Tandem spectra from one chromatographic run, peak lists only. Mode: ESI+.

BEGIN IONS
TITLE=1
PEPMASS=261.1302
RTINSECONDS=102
261.1323 999
246.1026 143
240.0351 154
225.1517 148
225.1252 154
217.0762 161
180.0929 178
179.0818 145
178.0802 165
161.0642 163
143.1063 235
126.0951 141
125.0941 148
95.0510 172
END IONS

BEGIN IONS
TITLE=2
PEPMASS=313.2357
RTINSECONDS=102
313.2345 999
297.0395 120
289.2822 142
223.0925 147
205.1648 128
205.0183 122
199.1010 188
151.0397 124
135.0765 112
129.0930 153
119.0873 120
115.0832 122
114.0903 112
109.0591 120
END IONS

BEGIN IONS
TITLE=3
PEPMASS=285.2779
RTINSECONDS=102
285.2754 605
275.1034 469
253.0907 469
252.9705 484
251.1367 500
245.0682 492
202.0218 492
191.0723 999
181.0158 530
165.0267 613
154.0969 515
153.0523 719
141.1365 568
114.0888 810
END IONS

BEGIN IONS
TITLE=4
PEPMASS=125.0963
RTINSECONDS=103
125.0984 999
121.0303 173
113.0183 211
107.0873 154
106.0388 173
97.0681 187
95.0879 154
95.0627 114
91.0528 146
84.9607 168
83.0837 184
83.0509 125
END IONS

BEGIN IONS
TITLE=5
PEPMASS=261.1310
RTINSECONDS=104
261.1315 999
243.1889 110
243.0341 96
241.0298 94
222.1463 94
209.1189 99
202.0839 97
186.0737 103
169.0502 99
167.1037 100
123.0773 100
109.1027 100
98.9828 100
89.0680 121
END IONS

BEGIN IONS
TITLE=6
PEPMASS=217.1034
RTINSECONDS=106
217.1051 999
201.1101 333
200.0655 327
199.0938 654
198.1440 464
195.1110 464
191.0530 434
183.0998 767
174.1073 505
173.0808 399
155.1277 321
137.0993 399
111.0823 452
109.0986 369
END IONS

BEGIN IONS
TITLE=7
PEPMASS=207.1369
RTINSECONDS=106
193.0035 586
191.0695 468
189.0879 468
186.0737 627
181.0532 523
178.0587 523
170.0858 484
165.9755 468
149.0962 785
148.1186 999
131.0701 642
127.1151 460
119.0092 523
98.9749 460
END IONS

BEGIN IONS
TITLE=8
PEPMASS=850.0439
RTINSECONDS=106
850.0444 671
807.9977 999
675.9905 431
656.9884 277
583.9940 389
573.1678 291
543.9568 356
425.0752 310
409.0834 361
325.1111 272
299.9214 272
293.0238 281
254.9791 295
228.9234 310
END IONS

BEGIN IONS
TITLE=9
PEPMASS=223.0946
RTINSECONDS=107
223.0962 999
205.1221 390
204.0898 267
187.0676 251
183.1000 450
182.9817 235
181.0827 342
164.9858 219
164.9603 243
149.0284 290
137.0941 243
131.0906 307
99.0263 283
95.0452 378
END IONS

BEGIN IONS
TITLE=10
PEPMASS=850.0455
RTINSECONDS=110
850.0480 507
809.0121 226
807.9967 999
675.9891 198
668.1304 229
583.9647 275
530.1841 192
526.1362 238
388.0458 204
384.0849 213
380.1289 207
321.0942 195
317.0885 216
309.1664 216
END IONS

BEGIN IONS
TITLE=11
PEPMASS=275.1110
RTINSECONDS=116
275.1123 999
259.1036 206
257.1397 216
255.1031 338
251.0235 219
241.9815 270
227.1133 226
217.1012 206
183.0598 199
183.0409 203
181.0827 230
113.0585 233
109.1028 209
95.0608 236
END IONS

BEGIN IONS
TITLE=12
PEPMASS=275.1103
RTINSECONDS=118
275.1121 999
259.1130 115
230.9884 115
229.0918 144
203.0998 120
201.0565 112
189.1343 110
189.0550 109
177.0735 134
169.0141 124
159.0947 131
143.0727 109
125.0613 139
105.0360 115
END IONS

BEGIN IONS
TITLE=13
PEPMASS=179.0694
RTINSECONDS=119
179.0695 919
176.0142 341
170.0443 240
167.0632 409
163.0817 358
161.0575 405
153.0769 253
147.0445 236
137.0558 295
121.0390 299
120.0416 282
118.0266 236
111.8420 287
105.0344 999
END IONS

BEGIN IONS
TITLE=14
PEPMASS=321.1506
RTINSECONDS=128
321.1548 999
319.1357 135
305.0351 114
303.1419 316
293.0854 96
284.1591 104
280.1825 100
233.1116 124
197.1436 138
193.0810 101
193.0506 116
150.0495 116
141.0398 130
109.1028 108
END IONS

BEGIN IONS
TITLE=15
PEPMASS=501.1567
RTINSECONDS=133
501.1538 999
483.1790 175
454.2973 136
395.0680 146
337.1281 138
311.1483 138
299.1401 206
283.1543 236
268.1476 142
265.1435 158
187.0754 136
181.0508 142
143.1179 136
137.0576 191
END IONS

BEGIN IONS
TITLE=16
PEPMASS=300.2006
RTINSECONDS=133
283.1755 999
277.1317 199
273.1154 174
257.2384 254
223.0866 224
187.0241 164
181.0617 159
169.0968 152
157.1323 159
153.0547 155
137.0601 481
135.1204 152
133.0914 294
97.0422 159
END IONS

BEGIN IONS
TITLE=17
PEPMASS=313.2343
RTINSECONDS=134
313.2352 999
297.1491 442
296.2246 311
259.1364 263
247.0391 242
229.0708 249
205.0537 239
181.0532 235
168.0463 256
165.1033 287
151.0374 228
145.0542 249
114.0928 245
109.0674 252
END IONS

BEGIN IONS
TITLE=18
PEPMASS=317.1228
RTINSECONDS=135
317.1259 658
299.1151 420
283.0941 408
281.0999 370
227.0953 616
209.0812 879
197.1015 346
197.0802 999
194.0571 758
192.0904 379
185.0844 475
182.0614 516
165.0880 400
161.0667 354
END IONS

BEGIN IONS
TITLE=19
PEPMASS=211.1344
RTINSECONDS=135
211.1353 999
200.0993 628
193.1227 749
169.1221 493
167.0723 743
167.0350 398
165.0573 398
164.0704 412
153.0916 520
151.1120 459
139.1080 432
133.0972 669
113.0183 432
107.0834 419
END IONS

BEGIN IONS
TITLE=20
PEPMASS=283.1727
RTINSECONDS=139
265.1402 548
247.2411 634
225.0983 472
221.0779 391
205.1192 385
195.1224 375
177.1127 700
152.9613 385
149.1383 456
135.1157 416
133.0851 888
122.0385 472
109.0965 380
89.0594 999
END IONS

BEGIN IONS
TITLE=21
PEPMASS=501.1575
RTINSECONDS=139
501.1574 999
352.1681 128
310.0656 175
297.1594 173
287.0986 163
285.1818 128
283.1518 224
267.0646 125
259.0810 121
251.1209 132
233.1174 146
186.1198 163
182.0604 176
137.0585 194
END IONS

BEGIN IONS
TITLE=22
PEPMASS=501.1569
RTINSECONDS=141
501.1576 999
356.0951 123
335.1782 113
313.1525 110
299.1472 126
291.0840 198
281.1389 152
209.0760 241
195.1000 113
181.0456 156
176.0513 115
144.1078 121
139.0401 110
137.0581 179
END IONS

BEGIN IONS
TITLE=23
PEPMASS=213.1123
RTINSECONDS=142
213.1089 866
211.0525 525
196.1077 540
195.1020 821
191.0998 570
181.0586 525
167.0119 644
155.1072 836
155.0707 792
141.0927 548
133.1014 955
123.0834 503
107.0526 999
99.0461 629
END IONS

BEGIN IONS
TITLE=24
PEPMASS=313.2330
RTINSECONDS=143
313.2361 999
284.0651 149
262.0753 158
240.1018 160
229.1190 178
227.0893 178
191.0925 313
181.1255 170
159.0646 153
144.1042 147
135.1176 145
129.0930 187
124.0452 145
81.0701 153
END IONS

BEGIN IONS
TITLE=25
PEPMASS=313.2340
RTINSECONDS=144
313.2362 999
297.1493 417
283.1743 284
275.0605 220
265.1318 304
237.0974 249
227.0682 259
196.0590 230
185.0798 252
181.0853 223
153.0891 246
151.0409 349
127.0357 226
105.0360 239
END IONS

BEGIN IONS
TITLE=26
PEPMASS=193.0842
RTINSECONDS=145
193.0852 999
176.1541 309
165.9755 219
160.0640 256
152.0039 256
150.9615 219
144.9789 227
139.0751 264
133.0669 365
125.0225 240
123.0773 268
106.9743 223
105.0645 252
99.0822 236
END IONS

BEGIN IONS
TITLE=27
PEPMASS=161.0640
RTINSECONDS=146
161.0643 999
143.0669 290
139.9839 198
139.0547 251
139.0141 163
137.9870 205
129.0364 220
126.0995 166
125.0973 223
124.9902 177
117.0652 241
116.0286 262
115.0371 216
113.9628 216
END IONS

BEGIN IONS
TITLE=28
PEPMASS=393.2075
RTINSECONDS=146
393.2083 999
375.0915 163
316.1370 163
313.0947 170
280.1681 156
279.1541 158
253.0810 156
249.1108 213
238.0206 160
223.0954 199
187.0757 165
169.0890 165
167.0310 153
150.0225 153
END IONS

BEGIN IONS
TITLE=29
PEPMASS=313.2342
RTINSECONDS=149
313.2373 999
297.1532 577
297.1013 333
279.1477 391
238.0975 302
233.1539 311
196.1009 329
191.0916 320
177.1582 289
169.0529 306
149.0260 551
147.1183 342
138.0479 329
106.0327 293
END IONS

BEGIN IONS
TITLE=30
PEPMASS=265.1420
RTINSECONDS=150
265.1397 999
249.1466 254
249.1132 547
233.1811 165
211.1449 186
211.0062 201
205.0924 188
203.0601 186
187.1437 230
179.0764 188
162.9899 183
117.0717 186
105.0299 165
91.0452 183
END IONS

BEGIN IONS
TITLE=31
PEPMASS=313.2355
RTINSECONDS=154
313.2355 999
302.6956 273
300.0760 305
286.0621 269
272.0552 309
233.2054 381
209.1189 291
192.1041 278
182.1248 264
151.1570 331
135.1158 327
128.0762 269
123.0541 367
91.0546 278
END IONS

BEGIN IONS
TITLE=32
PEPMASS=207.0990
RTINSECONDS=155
207.0978 999
194.0655 206
173.1328 202
171.0322 202
165.0905 315
153.1310 209
149.0967 222
149.0574 249
131.0678 193
129.0681 212
129.0387 249
125.9902 239
107.0463 219
101.0585 199
END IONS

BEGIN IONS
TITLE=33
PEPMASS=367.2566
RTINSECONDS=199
287.1592 52
205.1316 159
191.1107 43
186.1182 158
185.1144 999
END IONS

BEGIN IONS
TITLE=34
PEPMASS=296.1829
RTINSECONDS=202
296.1833 719
279.1383 486
259.1323 546
237.0925 588
219.0782 443
197.0579 476
177.1107 495
163.0770 649
149.0947 696
133.0852 999
133.0463 486
102.0679 971
93.0704 710
89.0598 742
END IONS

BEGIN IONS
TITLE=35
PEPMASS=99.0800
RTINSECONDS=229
99.3748 168
99.0797 999
99.0421 411
98.9819 814
98.5086 495
END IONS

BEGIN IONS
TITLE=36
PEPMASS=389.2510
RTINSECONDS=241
389.2503 999
387.2371 68
387.1466 62
369.1319 230
352.1268 71
351.1217 97
338.1085 70
337.1038 98
320.0991 97
317.2141 61
262.0613 57
217.0510 89
187.0761 96
167.0715 88
END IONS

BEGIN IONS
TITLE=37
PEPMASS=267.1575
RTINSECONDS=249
267.1559 999
251.1611 266
249.1494 214
233.1542 160
208.0938 186
191.1089 326
181.1200 170
180.1368 150
176.1144 210
159.1197 176
153.0571 154
151.0739 182
121.1027 284
95.0471 154
END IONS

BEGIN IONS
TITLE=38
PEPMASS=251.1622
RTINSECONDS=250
251.1619 999
240.1200 72
233.1173 44
197.0568 53
190.1312 46
175.1325 55
175.1141 59
173.1353 59
156.1072 44
151.0714 49
142.0495 52
141.0947 52
123.1235 45
113.0575 48
END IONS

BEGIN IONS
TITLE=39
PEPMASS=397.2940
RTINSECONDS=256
395.2434 834
363.2550 523
361.2719 523
343.2690 933
279.2301 740
223.1683 693
185.1168 674
183.1042 523
153.0885 796
149.1336 533
149.0957 999
143.1073 867
135.1178 683
123.0822 664
END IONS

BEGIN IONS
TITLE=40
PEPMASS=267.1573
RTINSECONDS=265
267.1566 999
249.1489 184
249.1142 150
233.1617 104
225.0836 117
221.1186 172
207.1045 102
175.1240 105
165.1295 110
161.1374 143
99.0461 110
97.0669 102
93.0728 112
79.0547 102
END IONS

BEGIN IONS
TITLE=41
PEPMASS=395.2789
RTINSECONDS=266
395.2746 608
393.2242 999
378.2853 563
377.2655 622
377.2306 488
359.2577 578
245.1284 477
213.1124 525
209.1161 477
175.0371 503
171.1151 462
149.1362 515
127.0754 585
99.0478 533
END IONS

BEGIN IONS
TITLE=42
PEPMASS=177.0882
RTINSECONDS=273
177.0911 999
169.0528 225
167.0786 180
166.2035 24
159.0782 277
158.0057 221
147.0473 209
145.0316 201
141.0906 237
106.0387 173
84.9588 241
END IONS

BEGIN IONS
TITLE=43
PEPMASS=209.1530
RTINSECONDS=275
209.1569 999
200.0824 394
193.1675 333
191.1083 348
155.1054 338
150.1102 353
150.0908 369
150.0672 451
149.0590 548
135.0788 497
133.1034 743
123.1158 328
99.0401 512
95.0859 343
END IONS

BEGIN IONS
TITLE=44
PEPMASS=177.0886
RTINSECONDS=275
177.0903 999
162.0698 213
151.1129 226
146.0317 189
145.0340 310
142.0377 223
141.0892 162
135.0926 155
116.9384 257
113.0943 128
97.9923 192
94.0380 196
92.9999 179
89.0380 182
END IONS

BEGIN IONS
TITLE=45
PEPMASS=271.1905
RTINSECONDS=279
260.1605 582
237.1479 394
208.1805 382
173.1249 377
165.1314 365
158.1582 451
133.0977 377
114.0913 400
111.0872 411
99.0263 377
93.0696 999
85.0651 451
85.0266 365
81.0737 417
END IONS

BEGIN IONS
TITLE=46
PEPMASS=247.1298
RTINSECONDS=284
247.1326 999
237.0860 125
231.1001 110
215.1179 145
199.0600 112
192.0489 134
186.1143 124
183.0972 124
175.0922 119
172.0514 108
153.0694 120
124.0872 108
109.0673 125
97.9903 124
END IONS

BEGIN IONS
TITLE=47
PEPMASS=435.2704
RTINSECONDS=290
435.2708 999
433.2543 199
419.2384 18
415.2309 40
399.2355 28
377.2244 16
355.1723 18
306.2161 15
249.1470 21
228.1327 17
227.1276 36
222.1550 15
193.1193 16
125.0968 18
END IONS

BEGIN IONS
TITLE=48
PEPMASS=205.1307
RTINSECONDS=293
205.1289 999
203.1082 209
189.1260 226
188.1349 167
184.9715 165
178.1152 234
171.1790 165
171.1243 156
149.0598 179
149.0234 159
146.0989 179
144.1041 159
131.0860 170
122.0384 173
END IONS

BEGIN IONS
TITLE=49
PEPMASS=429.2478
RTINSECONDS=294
429.2470 999
427.2588 298
413.2514 342
409.2549 246
395.2798 718
395.2377 399
377.2600 354
317.2197 310
253.1465 253
171.1011 307
139.1135 246
133.1013 378
127.1129 253
125.0955 279
END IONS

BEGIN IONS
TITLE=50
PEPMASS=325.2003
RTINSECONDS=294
325.1965 731
323.1823 522
309.2056 459
307.1894 999
293.1663 531
289.1806 441
285.2790 508
261.1812 450
209.1167 624
193.1212 589
165.0880 513
135.0770 424
107.0861 495
91.0546 539
END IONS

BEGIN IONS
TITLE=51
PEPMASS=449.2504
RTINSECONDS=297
449.2495 999
447.2633 264
447.2408 165
351.2255 165
305.1355 157
281.1740 140
278.1487 157
267.1522 150
261.1428 147
227.1359 198
209.1205 142
207.0985 181
149.0997 142
143.0846 159
END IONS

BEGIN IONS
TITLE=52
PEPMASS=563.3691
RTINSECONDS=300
563.3736 999
561.3367 207
547.3570 44
543.2748 52
401.2183 44
371.1466 96
335.2194 60
277.1725 47
255.1548 43
227.1272 143
213.1148 101
209.1160 48
199.0953 56
139.0751 55
END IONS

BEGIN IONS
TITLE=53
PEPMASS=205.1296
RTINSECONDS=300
205.1325 999
203.1139 227
189.0441 197
185.1041 200
175.2238 184
161.0969 217
159.1197 214
148.1171 250
134.0272 191
133.0554 204
105.0665 194
105.0319 187
101.0555 187
91.0337 309
END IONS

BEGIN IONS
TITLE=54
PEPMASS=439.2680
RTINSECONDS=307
439.2682 999
437.2790 155
437.2297 147
423.2507 169
421.2668 172
385.2779 141
357.1945 149
350.1137 137
265.1360 146
227.1307 402
171.1004 149
111.0837 244
109.0611 146
95.0846 150
END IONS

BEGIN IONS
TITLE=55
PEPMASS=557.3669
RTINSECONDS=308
555.3116 961
541.3063 786
540.3593 999
539.3536 861
521.3466 827
503.3419 470
369.2547 508
307.1944 563
245.1374 762
227.1649 529
227.1271 851
171.1031 615
165.1312 594
153.0925 491
END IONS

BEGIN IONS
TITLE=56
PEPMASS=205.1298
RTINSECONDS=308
205.1313 999
197.1180 228
185.0904 144
184.0938 189
161.0665 144
149.0961 159
147.1219 165
146.0734 186
145.1129 168
144.1046 201
115.0050 180
107.0832 159
101.0584 156
92.0551 174
END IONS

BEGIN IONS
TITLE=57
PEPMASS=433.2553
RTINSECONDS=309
433.2557 999
431.2385 179
417.2661 126
416.2434 106
415.2381 65
413.2528 122
319.1880 83
314.2347 67
251.1277 98
241.1442 69
233.1598 66
183.1060 69
163.0711 72
153.0974 72
END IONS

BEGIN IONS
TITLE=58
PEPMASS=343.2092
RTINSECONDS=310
343.2098 999
325.2006 133
309.2050 148
296.1629 117
292.1259 114
285.1884 145
265.1673 107
230.2464 314
192.0390 246
174.0993 116
155.1059 207
153.0944 107
147.1172 106
109.1006 114
END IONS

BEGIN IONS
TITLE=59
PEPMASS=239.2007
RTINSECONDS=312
239.1981 548
229.1369 758
227.1190 524
211.2051 693
203.1803 516
172.1036 508
151.0788 628
147.1220 508
141.0821 548
139.0751 620
138.0151 556
119.0872 532
109.1027 999
83.0845 556
END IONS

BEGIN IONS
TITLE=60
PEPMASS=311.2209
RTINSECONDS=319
311.2166 904
309.1948 740
294.2198 550
293.2115 974
293.1786 531
291.1958 803
277.2184 651
275.2013 677
223.1359 658
155.1021 797
151.1130 677
141.1294 822
125.0969 702
107.0866 999
END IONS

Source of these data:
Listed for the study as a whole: Homo sapiens, environmental samples
Mass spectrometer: maXis
Preparation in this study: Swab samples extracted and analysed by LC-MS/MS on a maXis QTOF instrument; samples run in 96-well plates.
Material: house floor surface
Data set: Amazon skin and environmental samples
